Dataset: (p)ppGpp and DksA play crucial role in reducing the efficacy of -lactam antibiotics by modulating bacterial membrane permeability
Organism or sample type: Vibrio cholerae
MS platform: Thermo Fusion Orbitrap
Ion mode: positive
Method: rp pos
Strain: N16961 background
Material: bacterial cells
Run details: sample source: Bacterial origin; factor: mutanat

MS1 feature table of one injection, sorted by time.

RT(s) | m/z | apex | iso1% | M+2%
130 | 188.997 | 6.1e3 | - | -
130 | 225.019 | 5.9e3 | - | -
130 | 83.049 | 5.4e3 | - | -
130 | 375.224 | 4.7e3 | - | -
130 | 359.316 | 4.4e3 | - | -
130 | 81.045 | 4.1e3 | - | -
132 | 307.983 | 3.3e4 | - | -
132 | 281.024 | 3.2e4 | - | -
132 | 207.008 | 2.9e4 | - | -
132 | 174.991 | 2.7e4 | - | -
132 | 293.045 | 2.6e4 | - | -
132 | 119.034 | 2.2e4 | - | -
132 | 221.024 | 2.0e4 | - | -
132 | 249.977 | 1.8e4 | - | -
132 | 377.057 | 1.8e4 | - | -
132 | 407.999 | 1.5e4 | - | -
132 | 372.975 | 1.2e4 | - | -
132 | 205.019 | 1.2e4 | - | -
132 | 235.961 | 1.1e4 | - | -
132 | 401.027 | 1.0e4 | - | -
132 | 296.989 | 1.0e4 | - | -
132 | 289.972 | 1.0e4 | - | -
132 | 277.040 | 9.9e3 | - | -
132 | 303.006 | 8.6e3 | - | -
132 | 292.980 | 8.6e3 | - | -
132 | 193.002 | 8.2e3 | - | -
132 | 239.034 | 7.4e3 | - | -
132 | 372.984 | 7.4e3 | - | -
132 | 325.071 | 6.9e3 | - | -
132 | 201.185 | 6.3e3 | - | -
132 | 208.930 | 6.2e3 | - | -
132 | 74.068 | 5.4e3 | - | -
132 | 450.114 | 3.3e3 | - | -
132 | 199.097 | 3.0e3 | - | -
134 | 187.009 | 2.2e4 | - | -
134 | 220.997 | 1.7e4 | - | -
134 | 415.016 | 1.5e4 | - | -
134 | 73.029 | 1.5e4 | - | -
134 | 286.090 | 1.4e4 | - | -
134 | 203.086 | 1.3e4 | - | -
